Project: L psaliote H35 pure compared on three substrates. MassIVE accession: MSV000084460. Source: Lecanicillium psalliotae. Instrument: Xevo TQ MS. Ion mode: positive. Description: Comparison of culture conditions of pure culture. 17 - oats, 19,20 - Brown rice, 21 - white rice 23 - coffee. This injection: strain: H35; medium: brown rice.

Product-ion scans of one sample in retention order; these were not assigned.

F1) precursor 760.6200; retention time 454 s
dominant (above 20% of base peak): 221.0845, 266.9966, 281.0516, 282.0508, 283.0508, 341.0171, 342.0218, 343.0172, 355.0712, 356.0712, 357.0703, 417.0360, 429.0938 | intermediate (5-20%): 184.0736, 223.0590, 415.0345, 430.0870, 498.3765

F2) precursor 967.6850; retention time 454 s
dominant (above 20% of base peak): 175.1413, 221.0791, 301.0653, 326.9675, 344.0085, 353.2299, 377.2786, 394.3880, 401.9814, 415.0304, 430.0971, 589.1115, 591.4333, 629.4697, 684.3752, 933.6212, 938.6212, 965.6816

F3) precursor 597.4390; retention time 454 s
dominant (above 20% of base peak): 317.2108, 378.3257, 379.3242, 597.4461 | intermediate (5-20%): 218.0809, 219.0876, 239.1628, 253.1832, 295.2330, 377.3190, 380.3293, 554.3272 | minor (below 5%): 200.1512, 253.2006, 263.2402, 294.2299, 319.2186, 396.2446

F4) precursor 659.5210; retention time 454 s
dominant (above 20% of base peak): 659.5204 | minor (below 5%): 87.0417, 177.1179, 207.0691, 264.0542, 337.2768, 377.2436, 377.2729, 377.3239, 378.3052, 378.3221, 378.3396, 473.1349, 550.1439

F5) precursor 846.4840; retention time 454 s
dominant (above 20% of base peak): 151.0249, 268.1880, 278.2040, 281.0555, 377.3293, 415.1489, 445.3238, 469.1341, 470.1502, 470.2329, 472.1541, 474.9875, 510.2280, 536.3209, 647.5188, 806.4947, 828.6183, 846.4880

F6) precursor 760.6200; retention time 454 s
dominant (above 20% of base peak): 281.0507, 282.0519, 283.0491, 341.0195, 342.0175, 343.0157, 355.0713, 356.0703, 357.0659, 429.0868, 760.6095 | intermediate (5-20%): 207.0350, 221.0835, 266.9997, 415.0378, 416.0379, 417.0361, 431.0858

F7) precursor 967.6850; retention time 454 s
dominant (above 20% of base peak): 221.0794, 235.1699, 281.0553, 307.2404, 326.9707, 343.0231, 355.0609, 355.2780, 386.1609, 388.1843, 417.0607, 432.0975, 503.2061, 549.2808, 551.0495, 634.5268, 683.3674, 684.3591

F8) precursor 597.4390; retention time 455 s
dominant (above 20% of base peak): 219.0837, 276.2686, 377.3194, 378.3260, 379.3264, 597.4461 | intermediate (5-20%): 134.1046, 175.1457, 183.1192, 216.1824, 220.0825, 221.0862, 253.2019, 255.2048, 257.2235, 294.2267, 322.2818, 380.3257

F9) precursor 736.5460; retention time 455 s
dominant (above 20% of base peak): 262.2485, 274.1164, 276.2718, 362.1627, 363.1553, 377.3214, 463.4002, 473.3521, 474.3677, 500.2880, 516.4717, 597.4893, 681.3575 | intermediate (5-20%): 235.1287, 236.1493, 262.2634, 536.2822, 643.5390

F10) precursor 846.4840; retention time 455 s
dominant (above 20% of base peak): 469.1404, 470.1433 | intermediate (5-20%): 147.0774, 165.0773, 203.1814, 243.1628, 322.1805, 356.0672, 413.1364, 428.0972, 471.1301, 471.1439, 534.3350, 620.5192, 786.5468, 805.4631, 811.6844, 820.4292

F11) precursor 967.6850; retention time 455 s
dominant (above 20% of base peak): 223.0634, 280.1783, 282.0528, 341.0133, 342.0208, 355.0682, 356.0683, 357.0585, 377.3174, 574.3834, 590.1473, 605.4724, 683.3766, 685.3704, 697.4701, 852.4304, 919.7258, 949.6505

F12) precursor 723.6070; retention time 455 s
dominant (above 20% of base peak): 460.3638, 723.5968 | intermediate (5-20%): 442.3531, 461.3655, 498.3795 | minor (below 5%): 236.1480, 443.3585, 480.3658, 499.3809

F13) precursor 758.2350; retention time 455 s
dominant (above 20% of base peak): 221.0835, 281.0509, 282.0507, 341.0192, 355.0684, 415.0358, 429.0886 | intermediate (5-20%): 147.0641, 149.0437, 207.0331, 266.9993, 283.0554, 342.0170, 343.0167, 356.0700, 416.0418, 430.0880, 503.1074

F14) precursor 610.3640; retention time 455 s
dominant (above 20% of base peak): 221.0861, 281.0529, 355.0523, 355.0688, 356.0722, 357.0655, 610.3644 | intermediate (5-20%): 147.0662, 222.0858, 266.9985, 277.2266, 282.0464, 307.2377, 377.3083, 377.3281, 400.9880, 551.4056, 592.5668

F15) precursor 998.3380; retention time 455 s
dominant (above 20% of base peak): 266.9989, 281.0505, 341.0164, 355.0717, 356.0712, 429.0875 | intermediate (5-20%): 207.0326, 221.0865, 223.0609, 342.0127, 343.0120, 343.0287, 357.0672, 359.0271, 371.1009, 430.0953, 431.0912 | minor (below 5%): 149.0472

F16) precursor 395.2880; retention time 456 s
dominant (above 20% of base peak): 268.1809, 269.1855, 270.1951 | intermediate (5-20%): 174.0990, 226.1234, 228.1490, 267.1729, 271.2012, 298.2290, 310.2205, 324.2397, 336.2710, 341.0180 | minor (below 5%): 175.1101, 199.1130, 211.1496, 254.1615, 337.2808

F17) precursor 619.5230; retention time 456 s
dominant (above 20% of base peak): 378.3205, 619.5285 | intermediate (5-20%): 294.2259, 337.2702, 377.3217 | minor (below 5%): 95.0832, 149.1312, 175.1379, 245.2254, 247.2509, 251.1825, 252.1757, 294.2529, 300.2747, 370.3454, 379.3232, 545.4952, 600.5049

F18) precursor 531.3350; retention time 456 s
dominant (above 20% of base peak): 493.3669 | intermediate (5-20%): 133.1035, 236.1348, 262.1038, 278.2640, 298.2588, 337.2825, 338.1538, 374.4607, 405.1985, 406.2113, 409.1910, 447.2320, 491.3337, 493.3341, 494.3849, 513.1533, 515.3498

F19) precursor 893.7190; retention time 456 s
dominant (above 20% of base peak): 221.0786, 281.0494, 282.0526, 341.0162, 355.0733, 356.0725, 400.9854, 401.9805, 415.0378, 429.0873, 489.0435, 489.0614, 563.0660, 579.4305, 613.4414, 615.4542, 618.4702, 636.4735

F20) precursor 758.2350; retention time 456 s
dominant (above 20% of base peak): 221.0842, 281.0510, 282.0512, 341.0174, 355.0691, 415.0377, 429.0882 | intermediate (5-20%): 147.0662, 207.0330, 266.9955, 283.0481, 326.9658, 342.0206, 343.0166, 356.0697, 416.0340, 430.0849, 503.1066

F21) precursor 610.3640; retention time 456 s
dominant (above 20% of base peak): 221.0854, 355.0715, 356.0650 | intermediate (5-20%): 267.0000, 281.0490, 356.0842, 357.0728, 377.3234, 400.9864, 551.3870, 552.3853, 610.3669 | minor (below 5%): 277.2193, 282.0547, 296.1966, 378.3344, 401.9808, 592.5563

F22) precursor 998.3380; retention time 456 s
dominant (above 20% of base peak): 281.0519, 341.0203, 355.0682, 356.0719, 429.0880 | intermediate (5-20%): 147.0652, 266.9977, 282.0512, 297.0807, 342.0152, 343.0066, 371.1068, 372.1057, 415.0321, 430.0839 | minor (below 5%): 357.0743, 431.0870, 445.1191

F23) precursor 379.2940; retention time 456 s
dominant (above 20% of base peak): 145.1034, 157.1027, 184.1232, 252.1836, 253.1809, 253.1915, 254.2010, 294.2300, 341.0156, 342.0171 | intermediate (5-20%): 159.1163, 171.1145, 198.1373, 211.1502, 225.1695, 251.1780, 259.2370, 267.2086

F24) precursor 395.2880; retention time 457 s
dominant (above 20% of base peak): 268.1807, 269.1716, 269.1860, 270.1908 | intermediate (5-20%): 174.1015, 197.1281, 200.1182, 202.1299, 208.1144, 211.1478, 252.1844, 253.1846, 254.1637, 267.1851, 271.1982, 273.1831, 337.2869, 341.0108

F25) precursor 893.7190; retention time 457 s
dominant (above 20% of base peak): 87.0341, 207.0281, 223.0625, 281.0442, 321.2301, 341.0159, 341.0504, 355.0720, 356.0700, 400.9809, 415.0438, 474.9991, 517.2355, 614.4442, 615.4618, 680.3671, 891.6661, 891.7118

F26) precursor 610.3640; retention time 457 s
dominant (above 20% of base peak): 221.0833, 266.9993, 277.2136, 281.0523, 355.0730, 356.0656 | intermediate (5-20%): 73.0483, 223.0781, 282.0500, 327.9630, 355.0506, 357.0710, 400.9857, 415.0355, 487.2903, 492.0540, 592.5636, 593.3914

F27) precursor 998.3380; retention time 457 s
dominant (above 20% of base peak): 281.0527, 341.0163, 355.0682, 356.0710, 429.0874 | intermediate (5-20%): 207.0330, 223.0634, 266.9995, 282.0424, 282.0605, 342.0110, 343.0206, 357.0636, 371.0972, 415.0346, 430.0851, 431.0862, 621.1729

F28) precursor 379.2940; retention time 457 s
dominant (above 20% of base peak): 157.1013, 171.1200, 183.1152, 183.1268, 184.1189, 185.1333, 251.1810, 252.1773, 252.1948, 253.1876, 254.1964, 293.2209, 293.2430, 294.2318, 295.2383, 341.0164, 342.0210, 379.2905

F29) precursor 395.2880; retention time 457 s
dominant (above 20% of base peak): 268.1817, 269.1855 | intermediate (5-20%): 145.1043, 160.1239, 173.1370, 189.1639, 199.1132, 199.1565, 203.1761, 229.1964, 270.1799, 270.1944, 271.2015, 273.1876, 313.2868, 337.2822, 341.0102, 342.0499

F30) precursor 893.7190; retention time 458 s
dominant (above 20% of base peak): 123.1203, 271.2141, 281.0560, 314.1065, 341.0162, 343.1528, 344.0158, 355.0722, 358.0664, 474.9987, 489.0509, 599.4600, 613.4362, 614.4424, 615.4612, 615.4837, 616.4700, 736.5322

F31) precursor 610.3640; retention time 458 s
dominant (above 20% of base peak): 355.0698, 356.0674 | intermediate (5-20%): 221.0848, 267.0029, 268.9915, 281.0444, 281.0587, 294.2226, 317.2016, 357.0699, 377.3211, 400.9852, 415.0358, 427.2500, 551.3666, 552.3810, 571.3802 | minor (below 5%): 610.3568

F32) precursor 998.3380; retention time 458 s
dominant (above 20% of base peak): 266.9957, 281.0508, 341.0197, 355.0697, 356.0692, 371.1026, 429.0938 | intermediate (5-20%): 73.0467, 207.0291, 221.0890, 223.0647, 267.0157, 267.9909, 282.0524, 357.0639, 373.0896, 429.0753, 430.0865

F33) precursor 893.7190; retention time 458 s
dominant (above 20% of base peak): 355.0711, 357.0720, 415.0090, 479.3319, 563.0788, 612.4738, 613.4341, 613.4722, 615.4673, 637.0946 | intermediate (5-20%): 266.9989, 282.0672, 324.9808, 342.0254, 379.3242, 449.2963, 466.3045, 505.0763

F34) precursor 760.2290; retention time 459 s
dominant (above 20% of base peak): 207.0337, 281.0515, 282.0508, 283.0485, 341.0185, 342.0199, 355.0682, 356.0696, 429.0895 | intermediate (5-20%): 221.0860, 222.0828, 266.9994, 343.0152, 357.0654, 415.0364, 416.0378, 431.0886, 503.1074

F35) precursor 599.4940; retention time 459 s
dominant (above 20% of base peak): 599.5013 | minor (below 5%): 95.0825, 121.0988, 133.0980, 135.1137, 147.1211, 161.1375, 177.1571, 245.2322, 263.2375, 264.1174, 264.2438, 319.2194, 321.2387, 337.2733, 543.4779, 558.3885, 559.3966

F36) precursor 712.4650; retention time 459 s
dominant (above 20% of base peak): 251.1853, 298.1364, 335.1308, 336.1396, 377.3181, 433.2588 | intermediate (5-20%): 157.0960, 183.1143, 184.1243, 222.0864, 232.0985, 251.1711, 290.0910, 337.1446, 337.2751, 360.2762, 671.3758, 672.4489

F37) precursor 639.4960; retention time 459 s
dominant (above 20% of base peak): 639.4949 | minor (below 5%): 165.0824, 192.0766, 246.0706, 249.0703, 265.0907, 266.1005, 266.1136, 293.2291, 361.2345, 377.3177, 555.3890, 582.5356, 582.5560, 598.3983, 599.4126, 611.4801, 621.5280

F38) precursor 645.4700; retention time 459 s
dominant (above 20% of base peak): 645.4697 | intermediate (5-20%): 177.0511, 236.1072, 493.3274 | minor (below 5%): 145.0335, 236.1231, 268.1377, 335.2581, 389.2379, 390.2258, 410.2118, 459.2732, 515.3546, 535.3932, 557.3347, 586.4650, 607.3763, 607.4233

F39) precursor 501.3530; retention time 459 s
dominant (above 20% of base peak): 167.0707, 194.0815, 207.0982, 207.1089, 215.1697, 251.1774, 281.0499, 282.0432, 299.0560, 309.1492, 351.3033, 377.3206, 379.2144, 403.2994, 419.2520, 420.3144, 433.2690, 463.2867

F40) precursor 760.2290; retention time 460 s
dominant (above 20% of base peak): 221.0838, 281.0511, 282.0502, 283.0485, 341.0199, 342.0192, 355.0690, 356.0714 | intermediate (5-20%): 184.0741, 207.0323, 343.0185, 357.0702, 415.0374, 416.0389, 417.0324, 429.0892, 430.0876, 505.1073

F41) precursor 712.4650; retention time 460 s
dominant (above 20% of base peak): 251.1794, 336.1437, 377.3192, 712.4660 | intermediate (5-20%): 125.1360, 150.0663, 178.0671, 199.1498, 235.0574, 292.1047, 293.2297, 296.1238, 298.1418, 335.1354, 339.2798, 378.3228, 426.2662, 660.3825

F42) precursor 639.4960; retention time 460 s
dominant (above 20% of base peak): 639.4966 | minor (below 5%): 192.0800, 264.1440, 266.0977, 361.2318

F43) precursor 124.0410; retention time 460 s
dominant (above 20% of base peak): 83.0635, 99.8907

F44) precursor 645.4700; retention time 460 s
dominant (above 20% of base peak): 645.4681 | intermediate (5-20%): 333.2007 | minor (below 5%): 177.1160, 184.1409, 236.1085, 266.1207, 268.1357, 270.0761, 294.2735, 352.2539, 353.2622, 393.3679, 544.4516, 545.3814, 561.4040, 603.4603, 607.4542, 615.5040

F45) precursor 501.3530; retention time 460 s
dominant (above 20% of base peak): 139.0362, 147.0613, 160.0776, 225.1713, 281.0485, 282.0481, 293.2313, 338.1853, 377.2016, 377.3221, 378.1967, 379.2309, 385.0986, 431.3514, 447.2879, 459.2652, 461.2885, 483.3917

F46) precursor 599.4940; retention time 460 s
dominant (above 20% of base peak): 321.2387, 322.2436 | intermediate (5-20%): 301.2152, 302.2197, 319.2241, 322.2300, 558.3940 | minor (below 5%): 95.0865, 119.0911, 173.1317, 175.1522, 245.2254, 263.2401, 367.3214, 526.3596, 557.5035, 558.4174, 559.3928

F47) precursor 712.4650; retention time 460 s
dominant (above 20% of base peak): 106.0606, 251.1694, 296.1335, 298.1328, 334.1305, 335.1400, 336.1384, 377.3218, 378.3277, 493.3766 | intermediate (5-20%): 95.0005, 206.0785, 250.1695, 252.1880, 296.1227, 427.3075, 611.4695, 669.5176

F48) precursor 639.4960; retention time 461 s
dominant (above 20% of base peak): 639.4964 | minor (below 5%): 263.1042, 264.0863, 361.2157, 361.2348, 377.3185, 569.2825, 599.3924

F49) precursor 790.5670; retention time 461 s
dominant (above 20% of base peak): 173.0967, 224.1464, 334.2299, 356.2248, 372.1420, 412.2555, 413.1557, 578.4650, 610.4207, 619.5441, 744.3598, 750.4494, 750.4862, 751.4792, 752.4611, 757.5147, 758.5319, 759.4921

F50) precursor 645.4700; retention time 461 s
dominant (above 20% of base peak): 645.4721 | intermediate (5-20%): 352.2560 | minor (below 5%): 67.0499, 197.1381, 236.1077, 243.2025, 263.2438, 279.2260, 279.2437, 280.2595, 309.2585, 333.2161, 339.2725, 351.2563, 377.3303, 379.3278, 389.2253, 586.4814

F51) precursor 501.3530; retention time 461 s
dominant (above 20% of base peak): 171.1085, 207.0999, 227.1832, 233.1243, 236.1400, 313.1726, 331.7884, 343.0193, 356.2499, 377.2186, 377.3168, 378.3253, 379.2208, 380.2101, 400.9831, 403.3030, 451.3505, 485.4564

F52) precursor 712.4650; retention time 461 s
dominant (above 20% of base peak): 83.0855, 197.1363, 227.1838, 296.1183, 296.1374, 297.1231, 334.1118, 335.1250, 336.1281, 336.1476, 377.3032, 377.3192, 377.3381, 378.3119, 625.4155, 697.5399, 699.5931, 712.4550

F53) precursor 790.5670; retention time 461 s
dominant (above 20% of base peak): 377.3147, 757.5175, 790.5712 | intermediate (5-20%): 179.1387, 283.0590, 299.1996, 307.2584, 328.1416, 356.2251, 367.1344, 373.2843, 384.4676, 393.1828, 416.1366, 416.2118, 487.3218, 528.2757, 752.5323

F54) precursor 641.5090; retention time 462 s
dominant (above 20% of base peak): 641.5098 | intermediate (5-20%): 351.2499, 377.3180 | minor (below 5%): 122.1074, 192.0679, 233.0674, 243.1750, 246.0948, 337.2768, 352.2542, 359.2544, 361.2233, 361.2400, 601.4031, 603.3669, 611.4252, 639.4925, 639.5138

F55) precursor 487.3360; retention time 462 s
dominant (above 20% of base peak): 148.9955, 339.2832, 340.2959, 400.9865, 449.3011, 470.3700

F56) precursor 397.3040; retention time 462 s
dominant (above 20% of base peak): 338.2917, 339.2904 | intermediate (5-20%): 107.0724, 119.0842, 120.0853, 131.0826, 157.1012, 160.1182, 161.1317, 175.1461, 185.1170, 187.1487, 188.1490, 190.1672, 212.1541, 214.1678, 314.2937, 378.3278

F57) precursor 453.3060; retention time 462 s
dominant (above 20% of base peak): 89.0543, 95.0865, 124.1200, 133.0928, 143.0875, 187.0393, 188.0439, 253.1976, 271.1998, 298.1805, 341.1010, 365.3279, 377.3207, 399.2366, 413.2702, 413.3759, 437.3605, 453.3040

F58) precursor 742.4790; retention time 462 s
dominant (above 20% of base peak): 221.0907, 366.1487, 377.3208, 378.3275, 601.5197, 742.4769 | intermediate (5-20%): 265.0750, 293.2254, 328.1222, 365.1490, 367.1583, 447.3289, 465.3642, 602.5208, 603.4796, 658.5070, 701.4261, 712.4816

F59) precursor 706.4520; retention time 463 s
dominant (above 20% of base peak): 300.1183, 332.1467, 377.3057, 377.3226 | intermediate (5-20%): 125.1335, 184.0752, 199.0317, 253.1914, 269.2182, 292.0905, 293.2279, 297.2534, 301.1238, 330.1310, 330.1700, 378.3200, 378.3382, 706.4430

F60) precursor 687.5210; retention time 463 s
dominant (above 20% of base peak): 687.5178 | minor (below 5%): 135.1196, 301.1782, 312.1249, 343.0075, 351.2497, 376.1614, 377.3244, 395.2464, 407.2714, 407.2922, 432.0905, 515.3517, 537.2726, 588.2891, 646.3708, 676.4517, 679.4326
